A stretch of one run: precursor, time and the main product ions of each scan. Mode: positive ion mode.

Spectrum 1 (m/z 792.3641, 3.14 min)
    peak_mz:173.080 RelativeIntensity:999
    peak_mz:774.372 RelativeIntensity:32
    peak_mz:792.363 RelativeIntensity:131

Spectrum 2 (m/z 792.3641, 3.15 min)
    peak_mz:172.947 RelativeIntensity:999
    peak_mz:258.889 RelativeIntensity:541
    peak_mz:343.785 RelativeIntensity:60
    peak_mz:344.999 RelativeIntensity:643
    peak_mz:431.043 RelativeIntensity:335
    peak_mz:517.097 RelativeIntensity:135
    peak_mz:603.396 RelativeIntensity:58
    peak_mz:689.362 RelativeIntensity:34
    peak_mz:732.438 RelativeIntensity:102
    peak_mz:733.396 RelativeIntensity:35
    peak_mz:734.527 RelativeIntensity:37
    peak_mz:748.526 RelativeIntensity:68
    peak_mz:756.450 RelativeIntensity:106
    peak_mz:757.454 RelativeIntensity:39
    peak_mz:760.361 RelativeIntensity:75
    peak_mz:762.398 RelativeIntensity:47
    peak_mz:764.535 RelativeIntensity:58
    peak_mz:774.388 RelativeIntensity:759
    peak_mz:775.361 RelativeIntensity:198
    peak_mz:783.398 RelativeIntensity:39

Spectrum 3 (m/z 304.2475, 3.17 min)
    peak_mz:99.032 RelativeIntensity:68
    peak_mz:122.106 RelativeIntensity:86
    peak_mz:141.016 RelativeIntensity:70
    peak_mz:157.134 RelativeIntensity:60
    peak_mz:169.065 RelativeIntensity:97
    peak_mz:183.160 RelativeIntensity:376
    peak_mz:211.119 RelativeIntensity:108
    peak_mz:234.143 RelativeIntensity:64
    peak_mz:244.139 RelativeIntensity:108
    peak_mz:244.994 RelativeIntensity:143
    peak_mz:247.260 RelativeIntensity:69
    peak_mz:256.146 RelativeIntensity:298
    peak_mz:258.140 RelativeIntensity:60
    peak_mz:259.079 RelativeIntensity:61
    peak_mz:260.165 RelativeIntensity:76
    peak_mz:261.200 RelativeIntensity:55
    peak_mz:268.079 RelativeIntensity:101
    peak_mz:269.224 RelativeIntensity:60
    peak_mz:272.092 RelativeIntensity:51
    peak_mz:276.059 RelativeIntensity:138
    peak_mz:286.084 RelativeIntensity:999
    peak_mz:287.066 RelativeIntensity:527

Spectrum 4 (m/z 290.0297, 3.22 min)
    peak_mz:101.084 RelativeIntensity:50
    peak_mz:163.158 RelativeIntensity:45
    peak_mz:165.026 RelativeIntensity:86
    peak_mz:175.088 RelativeIntensity:74
    peak_mz:213.225 RelativeIntensity:48
    peak_mz:227.171 RelativeIntensity:76
    peak_mz:230.250 RelativeIntensity:56
    peak_mz:233.134 RelativeIntensity:98
    peak_mz:234.199 RelativeIntensity:51
    peak_mz:244.279 RelativeIntensity:53
    peak_mz:245.165 RelativeIntensity:60
    peak_mz:246.200 RelativeIntensity:90
    peak_mz:247.128 RelativeIntensity:62
    peak_mz:254.162 RelativeIntensity:75
    peak_mz:255.178 RelativeIntensity:178
    peak_mz:257.218 RelativeIntensity:60
    peak_mz:258.158 RelativeIntensity:52
    peak_mz:261.211 RelativeIntensity:55
    peak_mz:262.203 RelativeIntensity:46
    peak_mz:271.127 RelativeIntensity:452
    peak_mz:272.154 RelativeIntensity:999
    peak_mz:273.134 RelativeIntensity:759

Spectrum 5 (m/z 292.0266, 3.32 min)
    peak_mz:159.132 RelativeIntensity:64
    peak_mz:163.084 RelativeIntensity:121
    peak_mz:165.127 RelativeIntensity:52
    peak_mz:170.048 RelativeIntensity:267
    peak_mz:173.105 RelativeIntensity:69
    peak_mz:180.147 RelativeIntensity:76
    peak_mz:206.163 RelativeIntensity:58
    peak_mz:207.061 RelativeIntensity:46
    peak_mz:208.190 RelativeIntensity:58
    peak_mz:215.199 RelativeIntensity:51
    peak_mz:222.200 RelativeIntensity:49
    peak_mz:233.157 RelativeIntensity:76
    peak_mz:236.139 RelativeIntensity:90
    peak_mz:239.178 RelativeIntensity:123
    peak_mz:248.120 RelativeIntensity:49
    peak_mz:255.115 RelativeIntensity:86
    peak_mz:256.170 RelativeIntensity:55
    peak_mz:257.156 RelativeIntensity:558
    peak_mz:260.142 RelativeIntensity:66
    peak_mz:273.121 RelativeIntensity:464
    peak_mz:274.216 RelativeIntensity:986
    peak_mz:275.122 RelativeIntensity:999

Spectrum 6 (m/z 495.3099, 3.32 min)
    peak_mz:133.101 RelativeIntensity:81
    peak_mz:135.117 RelativeIntensity:132
    peak_mz:155.106 RelativeIntensity:67
    peak_mz:323.236 RelativeIntensity:97
    peak_mz:341.246 RelativeIntensity:121
    peak_mz:343.190 RelativeIntensity:93
    peak_mz:351.229 RelativeIntensity:96
    peak_mz:365.245 RelativeIntensity:78
    peak_mz:367.224 RelativeIntensity:75
    peak_mz:369.241 RelativeIntensity:152
    peak_mz:375.230 RelativeIntensity:71
    peak_mz:391.227 RelativeIntensity:179
    peak_mz:393.242 RelativeIntensity:359
    peak_mz:405.241 RelativeIntensity:67
    peak_mz:407.258 RelativeIntensity:104
    peak_mz:409.236 RelativeIntensity:75
    peak_mz:411.252 RelativeIntensity:235
    peak_mz:435.252 RelativeIntensity:93
    peak_mz:449.305 RelativeIntensity:85
    peak_mz:459.289 RelativeIntensity:253
    peak_mz:477.300 RelativeIntensity:999
    peak_mz:495.312 RelativeIntensity:903

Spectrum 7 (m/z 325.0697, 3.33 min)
    peak_mz:137.046 RelativeIntensity:37
    peak_mz:139.140 RelativeIntensity:31
    peak_mz:187.063 RelativeIntensity:34
    peak_mz:213.152 RelativeIntensity:41
    peak_mz:223.110 RelativeIntensity:37
    peak_mz:224.978 RelativeIntensity:37
    peak_mz:237.058 RelativeIntensity:58
    peak_mz:239.178 RelativeIntensity:41
    peak_mz:251.093 RelativeIntensity:42
    peak_mz:255.140 RelativeIntensity:35
    peak_mz:265.137 RelativeIntensity:134
    peak_mz:267.091 RelativeIntensity:130
    peak_mz:269.096 RelativeIntensity:67
    peak_mz:279.138 RelativeIntensity:91
    peak_mz:283.103 RelativeIntensity:50
    peak_mz:289.184 RelativeIntensity:106
    peak_mz:293.155 RelativeIntensity:49
    peak_mz:297.246 RelativeIntensity:53
    peak_mz:306.165 RelativeIntensity:121
    peak_mz:307.114 RelativeIntensity:999
    peak_mz:308.113 RelativeIntensity:88

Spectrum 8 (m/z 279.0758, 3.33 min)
    peak_mz:109.122 RelativeIntensity:32
    peak_mz:147.194 RelativeIntensity:31
    peak_mz:165.144 RelativeIntensity:31
    peak_mz:191.233 RelativeIntensity:31
    peak_mz:193.150 RelativeIntensity:100
    peak_mz:201.116 RelativeIntensity:39
    peak_mz:203.120 RelativeIntensity:36
    peak_mz:209.171 RelativeIntensity:35
    peak_mz:219.209 RelativeIntensity:46
    peak_mz:221.111 RelativeIntensity:104
    peak_mz:223.054 RelativeIntensity:308
    peak_mz:233.197 RelativeIntensity:79
    peak_mz:235.177 RelativeIntensity:39
    peak_mz:237.125 RelativeIntensity:97
    peak_mz:243.163 RelativeIntensity:161
    peak_mz:247.120 RelativeIntensity:40
    peak_mz:251.124 RelativeIntensity:39
    peak_mz:260.118 RelativeIntensity:61
    peak_mz:261.125 RelativeIntensity:999
    peak_mz:262.195 RelativeIntensity:71

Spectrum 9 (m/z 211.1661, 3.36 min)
    peak_mz:95.113 RelativeIntensity:31
    peak_mz:109.148 RelativeIntensity:45
    peak_mz:147.109 RelativeIntensity:62
    peak_mz:151.135 RelativeIntensity:141
    peak_mz:153.076 RelativeIntensity:77
    peak_mz:165.162 RelativeIntensity:33
    peak_mz:169.114 RelativeIntensity:33
    peak_mz:175.046 RelativeIntensity:168
    peak_mz:193.074 RelativeIntensity:999

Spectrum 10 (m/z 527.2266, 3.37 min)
    peak_mz:153.046 RelativeIntensity:87
    peak_mz:161.031 RelativeIntensity:54
    peak_mz:171.060 RelativeIntensity:65
    peak_mz:313.147 RelativeIntensity:92
    peak_mz:331.156 RelativeIntensity:137
    peak_mz:349.162 RelativeIntensity:594
    peak_mz:467.257 RelativeIntensity:44
    peak_mz:491.296 RelativeIntensity:82
    peak_mz:508.493 RelativeIntensity:83
    peak_mz:509.288 RelativeIntensity:999
    peak_mz:510.257 RelativeIntensity:39

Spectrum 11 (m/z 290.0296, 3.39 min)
    peak_mz:137.043 RelativeIntensity:47
    peak_mz:174.095 RelativeIntensity:96
    peak_mz:175.197 RelativeIntensity:50
    peak_mz:177.065 RelativeIntensity:54
    peak_mz:190.063 RelativeIntensity:52
    peak_mz:191.036 RelativeIntensity:47
    peak_mz:192.213 RelativeIntensity:47
    peak_mz:201.075 RelativeIntensity:47
    peak_mz:205.162 RelativeIntensity:80
    peak_mz:207.263 RelativeIntensity:72
    peak_mz:213.149 RelativeIntensity:73
    peak_mz:215.148 RelativeIntensity:96
    peak_mz:231.150 RelativeIntensity:94
    peak_mz:232.885 RelativeIntensity:165
    peak_mz:236.088 RelativeIntensity:45
    peak_mz:243.253 RelativeIntensity:125
    peak_mz:247.182 RelativeIntensity:134
    peak_mz:255.142 RelativeIntensity:480
    peak_mz:257.150 RelativeIntensity:43
    peak_mz:271.249 RelativeIntensity:599
    peak_mz:272.256 RelativeIntensity:980
    peak_mz:273.108 RelativeIntensity:999

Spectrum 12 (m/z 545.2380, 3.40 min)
    peak_mz:153.025 RelativeIntensity:80
    peak_mz:161.060 RelativeIntensity:53
    peak_mz:171.125 RelativeIntensity:54
    peak_mz:178.975 RelativeIntensity:55
    peak_mz:313.132 RelativeIntensity:39
    peak_mz:331.110 RelativeIntensity:114
    peak_mz:333.227 RelativeIntensity:67
    peak_mz:349.130 RelativeIntensity:250
    peak_mz:367.139 RelativeIntensity:182
    peak_mz:477.186 RelativeIntensity:59
    peak_mz:485.211 RelativeIntensity:122
    peak_mz:487.248 RelativeIntensity:41
    peak_mz:491.286 RelativeIntensity:32
    peak_mz:493.245 RelativeIntensity:108
    peak_mz:499.288 RelativeIntensity:39
    peak_mz:509.288 RelativeIntensity:161
    peak_mz:510.394 RelativeIntensity:52
    peak_mz:511.270 RelativeIntensity:192
    peak_mz:513.319 RelativeIntensity:41
    peak_mz:526.490 RelativeIntensity:146
    peak_mz:527.263 RelativeIntensity:999
    peak_mz:528.310 RelativeIntensity:87

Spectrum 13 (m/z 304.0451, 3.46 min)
    peak_mz:183.174 RelativeIntensity:266
    peak_mz:284.039 RelativeIntensity:27
    peak_mz:286.061 RelativeIntensity:17
    peak_mz:304.046 RelativeIntensity:999

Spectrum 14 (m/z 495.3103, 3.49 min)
    peak_mz:133.101 RelativeIntensity:141
    peak_mz:135.117 RelativeIntensity:173
    peak_mz:145.065 RelativeIntensity:76
    peak_mz:323.236 RelativeIntensity:90
    peak_mz:325.179 RelativeIntensity:89
    peak_mz:341.246 RelativeIntensity:100
    peak_mz:343.189 RelativeIntensity:138
    peak_mz:351.227 RelativeIntensity:90
    peak_mz:365.245 RelativeIntensity:92
    peak_mz:367.226 RelativeIntensity:75
    peak_mz:369.240 RelativeIntensity:82
    peak_mz:391.227 RelativeIntensity:146
    peak_mz:393.241 RelativeIntensity:369
    peak_mz:407.258 RelativeIntensity:100
    peak_mz:409.237 RelativeIntensity:99
    peak_mz:411.252 RelativeIntensity:284
    peak_mz:421.237 RelativeIntensity:87
    peak_mz:435.252 RelativeIntensity:91
    peak_mz:449.306 RelativeIntensity:94
    peak_mz:459.290 RelativeIntensity:267
    peak_mz:477.300 RelativeIntensity:861
    peak_mz:495.314 RelativeIntensity:999

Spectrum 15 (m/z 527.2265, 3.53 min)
    peak_mz:153.009 RelativeIntensity:122
    peak_mz:160.990 RelativeIntensity:69
    peak_mz:171.010 RelativeIntensity:99
    peak_mz:313.129 RelativeIntensity:118
    peak_mz:331.099 RelativeIntensity:213
    peak_mz:349.110 RelativeIntensity:567
    peak_mz:467.211 RelativeIntensity:32
    peak_mz:491.219 RelativeIntensity:77
    peak_mz:508.546 RelativeIntensity:68
    peak_mz:509.290 RelativeIntensity:999
    peak_mz:510.362 RelativeIntensity:57

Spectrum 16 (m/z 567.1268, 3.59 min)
    peak_mz:337.271 RelativeIntensity:53
    peak_mz:436.319 RelativeIntensity:62
    peak_mz:453.313 RelativeIntensity:42
    peak_mz:454.305 RelativeIntensity:343
    peak_mz:467.363 RelativeIntensity:39
    peak_mz:468.334 RelativeIntensity:121
    peak_mz:479.303 RelativeIntensity:64
    peak_mz:483.288 RelativeIntensity:39
    peak_mz:499.415 RelativeIntensity:64
    peak_mz:507.252 RelativeIntensity:121
    peak_mz:509.391 RelativeIntensity:74
    peak_mz:511.387 RelativeIntensity:40
    peak_mz:521.307 RelativeIntensity:50
    peak_mz:523.414 RelativeIntensity:43
    peak_mz:530.396 RelativeIntensity:50
    peak_mz:531.368 RelativeIntensity:190
    peak_mz:532.331 RelativeIntensity:52
    peak_mz:535.322 RelativeIntensity:74
    peak_mz:539.450 RelativeIntensity:97
    peak_mz:548.390 RelativeIntensity:309
    peak_mz:549.359 RelativeIntensity:999
    peak_mz:550.425 RelativeIntensity:133

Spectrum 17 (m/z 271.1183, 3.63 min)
    peak_mz:113.107 RelativeIntensity:32
    peak_mz:159.074 RelativeIntensity:40
    peak_mz:161.126 RelativeIntensity:61
    peak_mz:187.226 RelativeIntensity:55
    peak_mz:193.184 RelativeIntensity:31
    peak_mz:196.950 RelativeIntensity:75
    peak_mz:201.201 RelativeIntensity:42
    peak_mz:202.987 RelativeIntensity:46
    peak_mz:211.168 RelativeIntensity:118
    peak_mz:215.135 RelativeIntensity:82
    peak_mz:223.077 RelativeIntensity:35
    peak_mz:225.217 RelativeIntensity:160
    peak_mz:227.171 RelativeIntensity:50
    peak_mz:229.072 RelativeIntensity:181
    peak_mz:235.129 RelativeIntensity:149
    peak_mz:239.109 RelativeIntensity:94
    peak_mz:243.066 RelativeIntensity:180
    peak_mz:252.157 RelativeIntensity:100
    peak_mz:253.137 RelativeIntensity:999
    peak_mz:254.174 RelativeIntensity:133
    peak_mz:261.172 RelativeIntensity:42

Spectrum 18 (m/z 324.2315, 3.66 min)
    peak_mz:211.019 RelativeIntensity:30
    peak_mz:221.086 RelativeIntensity:82
    peak_mz:222.044 RelativeIntensity:188
    peak_mz:226.147 RelativeIntensity:34
    peak_mz:236.221 RelativeIntensity:37
    peak_mz:240.088 RelativeIntensity:54
    peak_mz:252.285 RelativeIntensity:38
    peak_mz:278.283 RelativeIntensity:59
    peak_mz:279.192 RelativeIntensity:35
    peak_mz:282.126 RelativeIntensity:31
    peak_mz:288.172 RelativeIntensity:89
    peak_mz:289.116 RelativeIntensity:44
    peak_mz:292.238 RelativeIntensity:64
    peak_mz:296.232 RelativeIntensity:42
    peak_mz:306.145 RelativeIntensity:999
    peak_mz:307.149 RelativeIntensity:385
    peak_mz:310.215 RelativeIntensity:62

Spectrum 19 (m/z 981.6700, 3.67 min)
    peak_mz:369.233 RelativeIntensity:39
    peak_mz:482.403 RelativeIntensity:84
    peak_mz:553.417 RelativeIntensity:68
    peak_mz:595.448 RelativeIntensity:193
    peak_mz:613.555 RelativeIntensity:43
    peak_mz:624.434 RelativeIntensity:128
    peak_mz:666.526 RelativeIntensity:201
    peak_mz:709.594 RelativeIntensity:38
    peak_mz:737.572 RelativeIntensity:842
    peak_mz:755.543 RelativeIntensity:62
    peak_mz:850.616 RelativeIntensity:999
    peak_mz:851.635 RelativeIntensity:41
    peak_mz:963.654 RelativeIntensity:155

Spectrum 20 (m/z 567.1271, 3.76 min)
    peak_mz:436.303 RelativeIntensity:44
    peak_mz:453.211 RelativeIntensity:43
    peak_mz:454.281 RelativeIntensity:259
    peak_mz:468.253 RelativeIntensity:49
    peak_mz:479.271 RelativeIntensity:39
    peak_mz:481.298 RelativeIntensity:49
    peak_mz:483.372 RelativeIntensity:38
    peak_mz:499.359 RelativeIntensity:82
    peak_mz:507.222 RelativeIntensity:115
    peak_mz:509.277 RelativeIntensity:46
    peak_mz:511.190 RelativeIntensity:51
    peak_mz:513.340 RelativeIntensity:41
    peak_mz:521.311 RelativeIntensity:45
    peak_mz:522.444 RelativeIntensity:37
    peak_mz:523.340 RelativeIntensity:52
    peak_mz:530.405 RelativeIntensity:51
    peak_mz:531.349 RelativeIntensity:176
    peak_mz:535.303 RelativeIntensity:50
    peak_mz:539.465 RelativeIntensity:61
    peak_mz:548.322 RelativeIntensity:316
    peak_mz:549.302 RelativeIntensity:999
    peak_mz:550.244 RelativeIntensity:91

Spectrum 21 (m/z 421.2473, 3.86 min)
    peak_mz:301.215 RelativeIntensity:49
    peak_mz:319.226 RelativeIntensity:30
    peak_mz:367.262 RelativeIntensity:18
    peak_mz:385.273 RelativeIntensity:106
    peak_mz:403.283 RelativeIntensity:597
    peak_mz:421.249 RelativeIntensity:999

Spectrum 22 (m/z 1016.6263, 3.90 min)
    peak_mz:173.129 RelativeIntensity:204
    peak_mz:201.124 RelativeIntensity:227
    peak_mz:296.193 RelativeIntensity:321
    peak_mz:310.231 RelativeIntensity:319
    peak_mz:314.206 RelativeIntensity:243
    peak_mz:328.247 RelativeIntensity:355
    peak_mz:338.232 RelativeIntensity:316
    peak_mz:356.243 RelativeIntensity:297
    peak_mz:407.253 RelativeIntensity:240
    peak_mz:425.265 RelativeIntensity:796
    peak_mz:443.264 RelativeIntensity:251
    peak_mz:492.337 RelativeIntensity:280
    peak_mz:496.309 RelativeIntensity:196
    peak_mz:510.353 RelativeIntensity:766
    peak_mz:538.348 RelativeIntensity:542
    peak_mz:544.313 RelativeIntensity:227
    peak_mz:586.342 RelativeIntensity:300
    peak_mz:600.315 RelativeIntensity:875
    peak_mz:615.388 RelativeIntensity:217
    peak_mz:625.372 RelativeIntensity:622
    peak_mz:643.378 RelativeIntensity:999
    peak_mz:700.327 RelativeIntensity:204

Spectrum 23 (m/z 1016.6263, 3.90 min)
    peak_mz:592.431 RelativeIntensity:33
    peak_mz:643.438 RelativeIntensity:294
    peak_mz:661.429 RelativeIntensity:999
    peak_mz:675.565 RelativeIntensity:33
    peak_mz:833.562 RelativeIntensity:32
    peak_mz:851.697 RelativeIntensity:54
    peak_mz:998.708 RelativeIntensity:381
    peak_mz:999.673 RelativeIntensity:41

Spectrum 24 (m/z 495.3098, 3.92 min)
    peak_mz:107.085 RelativeIntensity:74
    peak_mz:109.101 RelativeIntensity:89
    peak_mz:121.101 RelativeIntensity:81
    peak_mz:133.101 RelativeIntensity:173
    peak_mz:135.117 RelativeIntensity:210
    peak_mz:323.236 RelativeIntensity:102
    peak_mz:325.178 RelativeIntensity:96
    peak_mz:341.174 RelativeIntensity:127
    peak_mz:343.189 RelativeIntensity:153
    peak_mz:351.229 RelativeIntensity:86
    peak_mz:367.225 RelativeIntensity:85
    peak_mz:375.231 RelativeIntensity:102
    peak_mz:381.241 RelativeIntensity:82
    peak_mz:391.225 RelativeIntensity:99
    peak_mz:393.241 RelativeIntensity:338
    peak_mz:409.237 RelativeIntensity:130
    peak_mz:411.252 RelativeIntensity:286
    peak_mz:421.236 RelativeIntensity:107
    peak_mz:449.305 RelativeIntensity:88
    peak_mz:459.289 RelativeIntensity:341
    peak_mz:477.300 RelativeIntensity:850
    peak_mz:495.312 RelativeIntensity:999

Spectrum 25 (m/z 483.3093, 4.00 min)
    peak_mz:121.101 RelativeIntensity:119
    peak_mz:133.101 RelativeIntensity:211
    peak_mz:135.117 RelativeIntensity:512
    peak_mz:225.075 RelativeIntensity:236
    peak_mz:243.174 RelativeIntensity:169
    peak_mz:275.127 RelativeIntensity:121
    peak_mz:293.136 RelativeIntensity:128
    peak_mz:313.179 RelativeIntensity:110
    peak_mz:325.179 RelativeIntensity:109
    peak_mz:329.174 RelativeIntensity:160
    peak_mz:339.195 RelativeIntensity:161
    peak_mz:379.227 RelativeIntensity:116
    peak_mz:391.226 RelativeIntensity:175
    peak_mz:395.257 RelativeIntensity:323
    peak_mz:397.237 RelativeIntensity:216
    peak_mz:409.237 RelativeIntensity:177
    peak_mz:415.248 RelativeIntensity:193
    peak_mz:429.280 RelativeIntensity:120
    peak_mz:437.304 RelativeIntensity:122
    peak_mz:447.289 RelativeIntensity:620
    peak_mz:465.300 RelativeIntensity:999
    peak_mz:483.313 RelativeIntensity:992

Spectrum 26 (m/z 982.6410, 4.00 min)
    peak_mz:173.128 RelativeIntensity:149
    peak_mz:201.123 RelativeIntensity:225
    peak_mz:296.196 RelativeIntensity:292
    peak_mz:310.216 RelativeIntensity:142
    peak_mz:314.207 RelativeIntensity:250
    peak_mz:328.247 RelativeIntensity:266
    peak_mz:338.232 RelativeIntensity:138
    peak_mz:356.242 RelativeIntensity:275
    peak_mz:379.233 RelativeIntensity:134
    peak_mz:397.243 RelativeIntensity:272
    peak_mz:407.256 RelativeIntensity:133
    peak_mz:425.264 RelativeIntensity:590
    peak_mz:443.274 RelativeIntensity:142
    peak_mz:478.301 RelativeIntensity:226
    peak_mz:496.311 RelativeIntensity:260
    peak_mz:510.357 RelativeIntensity:303
    peak_mz:538.348 RelativeIntensity:410
    peak_mz:556.357 RelativeIntensity:137
    peak_mz:581.401 RelativeIntensity:163
    peak_mz:591.385 RelativeIntensity:423
    peak_mz:609.395 RelativeIntensity:999
    peak_mz:627.407 RelativeIntensity:267

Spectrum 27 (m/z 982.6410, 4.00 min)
    peak_mz:558.403 RelativeIntensity:37
    peak_mz:609.460 RelativeIntensity:228
    peak_mz:627.461 RelativeIntensity:999
    peak_mz:851.681 RelativeIntensity:39
    peak_mz:964.661 RelativeIntensity:169

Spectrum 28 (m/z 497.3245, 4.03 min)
    peak_mz:107.085 RelativeIntensity:162
    peak_mz:133.101 RelativeIntensity:305
    peak_mz:135.117 RelativeIntensity:619
    peak_mz:145.064 RelativeIntensity:210
    peak_mz:147.080 RelativeIntensity:456
    peak_mz:163.075 RelativeIntensity:207
    peak_mz:239.091 RelativeIntensity:433
    peak_mz:243.174 RelativeIntensity:269
    peak_mz:289.143 RelativeIntensity:204
    peak_mz:327.195 RelativeIntensity:177
    peak_mz:339.195 RelativeIntensity:186
    peak_mz:343.190 RelativeIntensity:221
    peak_mz:377.244 RelativeIntensity:175
    peak_mz:393.241 RelativeIntensity:155
    peak_mz:395.257 RelativeIntensity:440
    peak_mz:405.242 RelativeIntensity:202
    peak_mz:411.252 RelativeIntensity:296
    peak_mz:423.252 RelativeIntensity:208
    peak_mz:429.264 RelativeIntensity:199
    peak_mz:461.305 RelativeIntensity:601
    peak_mz:479.315 RelativeIntensity:999
    peak_mz:497.331 RelativeIntensity:774

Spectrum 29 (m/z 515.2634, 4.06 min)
    peak_mz:147.035 RelativeIntensity:51
    peak_mz:153.066 RelativeIntensity:76
    peak_mz:163.030 RelativeIntensity:38
    peak_mz:171.050 RelativeIntensity:48
    peak_mz:299.132 RelativeIntensity:46
    peak_mz:315.144 RelativeIntensity:37
    peak_mz:317.149 RelativeIntensity:52
    peak_mz:333.175 RelativeIntensity:129
    peak_mz:335.187 RelativeIntensity:360
    peak_mz:351.200 RelativeIntensity:266
    peak_mz:479.290 RelativeIntensity:318
    peak_mz:497.281 RelativeIntensity:999

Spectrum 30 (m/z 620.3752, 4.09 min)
    peak_mz:168.041 RelativeIntensity:41
    peak_mz:281.109 RelativeIntensity:46
    peak_mz:295.129 RelativeIntensity:92
    peak_mz:309.074 RelativeIntensity:105
    peak_mz:390.201 RelativeIntensity:58
    peak_mz:394.222 RelativeIntensity:48
    peak_mz:408.220 RelativeIntensity:280
    peak_mz:422.307 RelativeIntensity:85
    peak_mz:425.208 RelativeIntensity:56
    peak_mz:436.309 RelativeIntensity:63
    peak_mz:476.313 RelativeIntensity:43
    peak_mz:479.426 RelativeIntensity:38
    peak_mz:483.324 RelativeIntensity:52
    peak_mz:507.314 RelativeIntensity:999
    peak_mz:521.300 RelativeIntensity:880
    peak_mz:535.280 RelativeIntensity:283
    peak_mz:544.394 RelativeIntensity:262
    peak_mz:549.334 RelativeIntensity:171
    peak_mz:575.384 RelativeIntensity:204
    peak_mz:592.378 RelativeIntensity:952
    peak_mz:602.381 RelativeIntensity:417
    peak_mz:603.385 RelativeIntensity:51

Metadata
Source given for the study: soil microbial community
MS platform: LTQ Orbitrap Velos Pro
Treatment: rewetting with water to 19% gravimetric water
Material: arid grassland soil
Time: 30 min after wet-up
Method: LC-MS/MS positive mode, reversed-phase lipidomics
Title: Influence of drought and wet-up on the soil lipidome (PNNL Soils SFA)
